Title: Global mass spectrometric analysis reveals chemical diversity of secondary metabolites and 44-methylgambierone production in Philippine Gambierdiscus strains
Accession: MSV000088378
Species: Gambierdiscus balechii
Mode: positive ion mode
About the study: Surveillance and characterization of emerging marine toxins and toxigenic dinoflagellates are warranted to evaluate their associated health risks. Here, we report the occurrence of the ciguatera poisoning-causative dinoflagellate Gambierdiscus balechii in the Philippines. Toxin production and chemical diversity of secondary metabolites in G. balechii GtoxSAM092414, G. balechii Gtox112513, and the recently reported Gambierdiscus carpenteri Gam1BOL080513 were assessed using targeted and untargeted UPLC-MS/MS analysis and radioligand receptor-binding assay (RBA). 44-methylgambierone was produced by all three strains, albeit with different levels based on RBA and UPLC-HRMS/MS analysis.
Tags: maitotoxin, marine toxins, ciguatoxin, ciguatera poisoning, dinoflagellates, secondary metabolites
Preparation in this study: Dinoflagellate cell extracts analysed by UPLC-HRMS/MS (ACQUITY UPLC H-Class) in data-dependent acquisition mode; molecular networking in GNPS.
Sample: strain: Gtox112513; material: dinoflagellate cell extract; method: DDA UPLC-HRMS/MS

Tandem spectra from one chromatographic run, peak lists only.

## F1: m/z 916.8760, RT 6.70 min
105.069 : 232,
117.069 : 189,
119.083 : 276,
121.099 : 164,
131.085 : 221,
145.105 : 167,
159.119 : 180,
161.134 : 284,
201.163 : 185,
313.275 : 177,
339.292 : 469,
597.486 : 1000,
598.492 : 263,
623.495 : 197

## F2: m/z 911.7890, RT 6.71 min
129.075 : 794,
131.096 : 823,
189.165 : 735,
254.069 : 765,
283.204 : 735,
303.060 : 823,
333.199 : 765,
335.219 : 735,
400.940 : 765,
577.555 : 853,
597.501 : 765,
604.851 : 765,
655.495 : 1000,
911.778 : 1000

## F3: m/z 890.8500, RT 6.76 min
105.071 : 170,
117.069 : 133,
119.083 : 299,
131.085 : 200,
133.100 : 182,
145.103 : 159,
147.118 : 127,
159.117 : 176,
161.131 : 284,
201.163 : 171,
313.271 : 758,
571.474 : 1000,
572.472 : 249,
597.486 : 218

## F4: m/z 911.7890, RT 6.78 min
129.073 : 586,
165.135 : 517,
283.045 : 500,
313.278 : 586,
319.224 : 1000,
356.074 : 431,
485.392 : 742,
551.504 : 569,
552.523 : 465,
577.501 : 500,
631.475 : 707,
656.160 : 448,
677.425 : 448,
845.660 : 759

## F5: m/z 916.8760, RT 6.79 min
105.069 : 304,
117.071 : 217,
119.086 : 392,
121.101 : 197,
131.082 : 232,
133.100 : 261,
145.098 : 191,
159.117 : 282,
161.136 : 425,
201.163 : 236,
313.275 : 199,
339.285 : 569,
597.491 : 1000,
598.492 : 345

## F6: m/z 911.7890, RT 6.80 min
163.119 : 583,
213.156 : 583,
226.959 : 625,
231.117 : 833,
232.903 : 583,
243.938 : 771,
277.220 : 1000,
294.937 : 646,
319.220 : 604,
351.863 : 979,
357.075 : 708,
551.495 : 771,
577.520 : 625,
845.631 : 667

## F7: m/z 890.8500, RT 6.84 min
105.071 : 141,
117.071 : 105,
119.086 : 282,
131.085 : 178,
133.100 : 189,
145.103 : 123,
159.119 : 145,
161.131 : 376,
173.136 : 115,
201.166 : 150,
313.271 : 720,
571.474 : 1000,
572.472 : 241,
597.486 : 209

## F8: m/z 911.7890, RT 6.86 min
148.068 : 892,
158.962 : 676,
226.949 : 676,
235.213 : 730,
247.057 : 676,
319.227 : 1000,
359.266 : 703,
373.241 : 838,
430.098 : 676,
431.091 : 730,
569.377 : 865,
577.486 : 757,
845.660 : 1000,
893.588 : 703

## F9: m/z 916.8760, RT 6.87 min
105.067 : 194,
117.069 : 161,
119.083 : 277,
121.099 : 196,
131.085 : 222,
133.102 : 218,
135.116 : 201,
159.114 : 192,
161.136 : 296,
201.163 : 289,
339.288 : 681,
597.486 : 1000,
598.502 : 252,
623.500 : 232

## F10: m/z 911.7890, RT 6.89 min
107.084 : 583,
259.917 : 625,
271.985 : 708,
277.213 : 834,
356.082 : 625,
358.069 : 646,
361.255 : 708,
650.355 : 834,
654.505 : 708,
669.402 : 604,
740.541 : 1000,
827.693 : 646,
892.707 : 875,
911.778 : 917

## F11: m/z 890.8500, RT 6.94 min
105.069 : 171,
117.069 : 148,
119.086 : 269,
131.087 : 192,
133.100 : 203,
145.100 : 136,
159.114 : 171,
161.134 : 347,
173.133 : 155,
201.160 : 181,
313.271 : 761,
571.474 : 1000,
572.472 : 191,
597.486 : 248

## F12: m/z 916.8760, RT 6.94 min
109.100 : 165,
117.067 : 175,
119.083 : 280,
121.099 : 215,
131.087 : 225,
133.102 : 230,
145.105 : 174,
159.117 : 291,
161.128 : 292,
201.163 : 295,
339.288 : 504,
597.491 : 1000,
598.487 : 245,
623.495 : 196

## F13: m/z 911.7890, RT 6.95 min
111.116 : 604,
142.082 : 1000,
158.965 : 771,
171.112 : 562,
243.938 : 646,
294.213 : 542,
315.201 : 709,
333.203 : 729,
357.051 : 562,
545.462 : 813,
620.867 : 750,
629.471 : 688,
630.499 : 771,
845.684 : 625

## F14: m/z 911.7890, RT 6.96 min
109.100 : 588,
137.095 : 627,
241.194 : 627,
277.217 : 1000,
319.224 : 784,
335.219 : 627,
339.353 : 568,
358.073 : 725,
551.504 : 902,
577.506 : 705,
627.456 : 588,
657.492 : 666,
743.518 : 666,
827.716 : 588

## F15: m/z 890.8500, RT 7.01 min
105.069 : 213,
117.071 : 182,
119.086 : 234,
121.099 : 132,
131.085 : 251,
133.100 : 188,
159.119 : 177,
161.134 : 319,
201.163 : 203,
313.271 : 760,
571.474 : 1000,
572.472 : 241,
597.486 : 223,
617.471 : 138

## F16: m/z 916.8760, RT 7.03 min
105.071 : 148,
119.088 : 223,
131.085 : 147,
133.102 : 174,
135.119 : 167,
145.103 : 160,
159.117 : 159,
161.131 : 256,
173.133 : 140,
201.163 : 169,
339.285 : 507,
597.486 : 1000,
598.487 : 277,
623.510 : 198

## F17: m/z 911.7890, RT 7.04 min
123.116 : 450,
223.076 : 450,
226.959 : 500,
243.950 : 525,
319.231 : 550,
343.011 : 450,
356.078 : 388,
464.895 : 450,
551.518 : 413,
629.518 : 1000,
683.408 : 363,
827.710 : 375,
845.642 : 463,
911.778 : 350

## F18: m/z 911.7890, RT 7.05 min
129.073 : 649,
167.099 : 649,
243.941 : 1000,
319.235 : 597,
402.955 : 474,
447.892 : 526,
463.885 : 702,
551.499 : 649,
577.540 : 860,
628.476 : 579,
631.501 : 562,
813.555 : 562,
827.722 : 474,
892.713 : 491

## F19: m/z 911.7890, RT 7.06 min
157.102 : 810,
173.130 : 483,
223.079 : 517,
255.234 : 603,
334.212 : 603,
335.219 : 552,
342.007 : 552,
357.071 : 552,
389.099 : 500,
551.490 : 879,
578.553 : 534,
631.496 : 586,
657.314 : 552,
827.745 : 1000

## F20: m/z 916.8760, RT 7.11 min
105.073 : 187,
117.071 : 144,
119.083 : 403,
131.085 : 186,
133.102 : 196,
145.100 : 164,
159.117 : 217,
161.131 : 317,
171.114 : 154,
201.163 : 272,
339.288 : 669,
597.486 : 1000,
598.492 : 238,
623.505 : 210

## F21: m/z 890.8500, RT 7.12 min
105.069 : 264,
117.069 : 180,
119.083 : 419,
121.104 : 215,
131.082 : 239,
133.098 : 212,
145.100 : 156,
159.114 : 300,
161.134 : 443,
201.166 : 239,
313.275 : 765,
571.469 : 1000,
572.477 : 285,
597.491 : 239

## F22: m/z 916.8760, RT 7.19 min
105.069 : 191,
119.088 : 325,
121.106 : 182,
131.087 : 274,
133.102 : 292,
145.103 : 230,
159.114 : 248,
161.131 : 419,
201.163 : 250,
339.292 : 796,
597.481 : 1000,
598.497 : 323,
617.445 : 229,
623.500 : 209

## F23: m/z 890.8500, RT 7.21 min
105.071 : 421,
117.071 : 265,
119.083 : 555,
121.101 : 330,
131.085 : 532,
133.102 : 402,
135.116 : 312,
147.121 : 273,
161.126 : 542,
201.168 : 369,
313.271 : 866,
571.464 : 1000,
572.477 : 341,
597.486 : 338

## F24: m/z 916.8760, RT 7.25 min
105.067 : 193,
117.071 : 161,
119.083 : 272,
121.106 : 175,
131.089 : 184,
133.102 : 176,
145.100 : 162,
159.119 : 185,
161.134 : 415,
201.166 : 202,
339.288 : 520,
597.486 : 1000,
598.492 : 291,
617.461 : 169

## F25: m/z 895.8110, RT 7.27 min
105.069 : 211,
119.086 : 258,
313.278 : 464,
325.214 : 376,
326.222 : 203,
571.478 : 336,
572.501 : 203,
593.447 : 1000,
594.464 : 386,
617.450 : 271,
619.465 : 912,
620.479 : 183,
639.454 : 692,
640.432 : 313

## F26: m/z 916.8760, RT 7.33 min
105.069 : 205,
117.069 : 151,
119.088 : 276,
121.099 : 200,
131.087 : 187,
133.100 : 167,
159.117 : 213,
161.134 : 337,
171.114 : 160,
201.160 : 164,
339.288 : 658,
597.486 : 1000,
598.487 : 320,
623.505 : 202

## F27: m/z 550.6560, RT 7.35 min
298.345 : 1000,
299.345 : 109

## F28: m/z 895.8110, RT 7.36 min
313.278 : 236,
325.207 : 432,
326.226 : 190,
567.455 : 232,
571.464 : 306,
593.452 : 1000,
594.444 : 290,
595.482 : 223,
597.481 : 184,
617.461 : 339,
619.455 : 500,
620.479 : 219,
639.444 : 842,
640.453 : 287

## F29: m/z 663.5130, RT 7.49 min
327.076 : 32,
383.140 : 156,
439.205 : 478,
440.205 : 75,
495.269 : 1000,
496.271 : 175,
551.326 : 121,
552.331 : 26

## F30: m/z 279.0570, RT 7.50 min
123.000 : 36,
128.062 : 65,
129.066 : 64,
133.022 : 44,
153.066 : 21,
154.078 : 50,
171.037 : 117,
173.052 : 194,
174.058 : 25,
183.035 : 50,
201.047 : 1000,
202.052 : 76

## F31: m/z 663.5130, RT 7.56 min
327.076 : 31,
383.140 : 142,
439.205 : 479,
440.205 : 61,
495.269 : 1000,
496.271 : 174,
551.331 : 135,
552.331 : 28

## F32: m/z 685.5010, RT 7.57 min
107.964 : 440,
109.105 : 313,
110.111 : 205,
111.056 : 277,
123.944 : 247,
158.962 : 422,
185.078 : 289,
199.995 : 259,
204.063 : 235,
226.959 : 259,
243.941 : 1000,
245.073 : 181,
329.115 : 241,
459.375 : 223

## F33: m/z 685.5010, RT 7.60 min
107.962 : 486,
109.105 : 340,
123.939 : 593,
147.069 : 262,
158.962 : 1000,
175.963 : 466,
185.078 : 262,
226.965 : 350,
227.125 : 311,
243.941 : 690,
260.924 : 553,
273.184 : 369,
412.876 : 252,
496.444 : 262

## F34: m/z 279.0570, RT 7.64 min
123.000 : 44,
128.064 : 64,
129.068 : 42,
133.015 : 23,
153.069 : 28,
154.083 : 33,
171.034 : 104,
173.052 : 197,
183.035 : 91,
201.047 : 1000,
202.049 : 67

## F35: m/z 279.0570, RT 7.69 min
122.996 : 26,
128.059 : 72,
129.071 : 50,
133.020 : 26,
153.069 : 21,
154.078 : 34,
171.037 : 102,
172.039 : 21,
173.049 : 198,
174.055 : 27,
183.038 : 54,
201.047 : 1000,
202.052 : 60

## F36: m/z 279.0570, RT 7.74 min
128.062 : 45,
129.066 : 56,
133.020 : 27,
153.071 : 25,
154.075 : 36,
171.034 : 103,
173.052 : 182,
183.035 : 61,
201.047 : 1000,
202.049 : 73

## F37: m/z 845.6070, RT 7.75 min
239.244 : 242,
243.213 : 308,
261.225 : 250,
313.275 : 408,
351.249 : 225,
551.509 : 788,
552.509 : 233,
573.486 : 687,
574.471 : 246,
589.461 : 217,
595.492 : 225,
617.455 : 333,
733.365 : 1000,
734.374 : 417

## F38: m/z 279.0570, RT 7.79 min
123.002 : 27,
128.059 : 68,
129.068 : 56,
133.022 : 26,
153.071 : 21,
154.078 : 45,
171.034 : 116,
173.052 : 169,
174.052 : 26,
183.032 : 60,
201.047 : 1000,
202.049 : 65

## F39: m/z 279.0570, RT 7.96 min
123.002 : 24,
128.059 : 50,
129.071 : 58,
133.017 : 24,
154.075 : 42,
171.034 : 111,
173.052 : 189,
174.055 : 22,
183.032 : 51,
201.047 : 1000,
202.046 : 58

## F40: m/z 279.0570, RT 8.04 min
123.002 : 34,
128.059 : 48,
129.071 : 50,
133.020 : 25,
154.078 : 41,
171.034 : 116,
173.049 : 188,
174.055 : 20,
183.035 : 44,
201.047 : 1000,
202.049 : 74

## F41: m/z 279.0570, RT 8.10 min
123.002 : 36,
128.066 : 60,
129.071 : 56,
133.022 : 26,
153.069 : 24,
154.078 : 49,
171.037 : 105,
173.052 : 203,
183.035 : 51,
201.049 : 1000,
202.049 : 78

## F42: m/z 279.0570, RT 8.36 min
122.998 : 36,
128.062 : 56,
129.066 : 45,
133.020 : 27,
153.071 : 24,
154.078 : 39,
171.039 : 112,
173.052 : 193,
183.038 : 51,
201.047 : 1000,
202.049 : 77

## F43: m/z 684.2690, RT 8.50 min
147.066 : 179,
149.043 : 89,
207.032 : 145,
221.088 : 330,
222.087 : 47,
267.001 : 131,
281.052 : 154,
324.993 : 43,
341.021 : 1000,
342.019 : 146,
343.015 : 82,
355.067 : 150,
400.985 : 68,
429.084 : 74

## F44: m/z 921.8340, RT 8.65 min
121.101 : 217,
226.949 : 455,
313.275 : 343,
351.222 : 394,
571.469 : 435,
593.447 : 1000,
594.444 : 261,
619.486 : 675,
620.479 : 258,
641.443 : 297,
645.491 : 770,
646.489 : 371,
665.454 : 829,
666.468 : 478

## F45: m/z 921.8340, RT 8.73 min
226.952 : 225,
243.941 : 219,
351.226 : 249,
571.469 : 237,
593.457 : 1000,
594.454 : 278,
619.481 : 628,
620.479 : 210,
623.510 : 249,
643.486 : 223,
645.486 : 497,
646.489 : 254,
665.454 : 967,
666.457 : 328

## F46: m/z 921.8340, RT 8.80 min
243.954 : 183,
313.275 : 254,
351.218 : 322,
571.478 : 259,
593.457 : 940,
594.459 : 378,
619.470 : 562,
620.484 : 197,
623.485 : 238,
641.448 : 181,
645.496 : 828,
646.505 : 293,
665.459 : 1000,
666.468 : 456

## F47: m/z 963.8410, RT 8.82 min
243.944 : 628,
300.987 : 402,
318.906 : 500,
383.209 : 275,
519.323 : 314,
539.215 : 284,
573.520 : 500,
595.492 : 451,
742.525 : 363,
809.487 : 324,
877.738 : 892,
878.708 : 677,
879.721 : 481,
897.703 : 1000

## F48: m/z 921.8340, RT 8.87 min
226.955 : 444,
242.929 : 243,
243.938 : 250,
351.237 : 308,
593.457 : 1000,
594.459 : 246,
619.481 : 405,
623.526 : 241,
643.481 : 243,
645.486 : 665,
646.484 : 361,
647.499 : 229,
665.459 : 879,
666.452 : 576

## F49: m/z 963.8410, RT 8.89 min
135.007 : 323,
216.919 : 355,
226.955 : 570,
242.945 : 505,
351.859 : 484,
368.921 : 301,
420.881 : 473,
437.890 : 462,
471.856 : 441,
523.130 : 387,
623.413 : 333,
877.726 : 516,
894.224 : 430,
897.697 : 1000

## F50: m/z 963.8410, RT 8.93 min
216.922 : 573,
226.952 : 1000,
227.952 : 231,
242.935 : 316,
270.984 : 359,
352.903 : 368,
362.925 : 419,
420.885 : 650,
437.877 : 248,
517.167 : 248,
648.124 : 291,
740.764 : 308,
897.721 : 615,
921.746 : 248

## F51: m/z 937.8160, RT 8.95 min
122.918 : 333,
158.967 : 367,
216.925 : 616,
226.946 : 1000,
234.899 : 467,
242.926 : 567,
243.957 : 242,
362.921 : 450,
378.903 : 475,
385.081 : 283,
399.962 : 308,
430.905 : 292,
463.872 : 350,
598.902 : 333

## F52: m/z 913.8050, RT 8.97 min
158.962 : 183,
216.916 : 388,
226.955 : 1000,
232.897 : 416,
242.926 : 972,
352.892 : 354,
362.921 : 233,
368.870 : 230,
370.881 : 255,
420.889 : 199,
436.863 : 407,
437.864 : 220,
438.858 : 214,
573.873 : 199

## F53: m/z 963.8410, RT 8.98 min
158.965 : 149,
174.941 : 123,
216.931 : 281,
226.949 : 681,
242.916 : 184,
294.940 : 187,
352.900 : 781,
362.937 : 316,
420.885 : 1000,
430.922 : 278,
439.158 : 117,
488.883 : 289,
556.851 : 240,
624.844 : 146

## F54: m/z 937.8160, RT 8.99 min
106.950 : 205,
158.959 : 417,
216.919 : 318,
226.952 : 1000,
242.929 : 716,
258.909 : 278,
333.891 : 391,
344.859 : 219,
362.929 : 238,
378.907 : 212,
387.140 : 271,
395.893 : 219,
478.851 : 252,
483.123 : 258

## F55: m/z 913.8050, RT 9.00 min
216.925 : 329,
226.949 : 902,
232.900 : 482,
234.887 : 392,
242.929 : 1000,
286.955 : 278,
352.911 : 267,
362.925 : 294,
368.874 : 314,
420.893 : 388,
436.867 : 357,
439.167 : 235,
446.893 : 247,
579.819 : 196
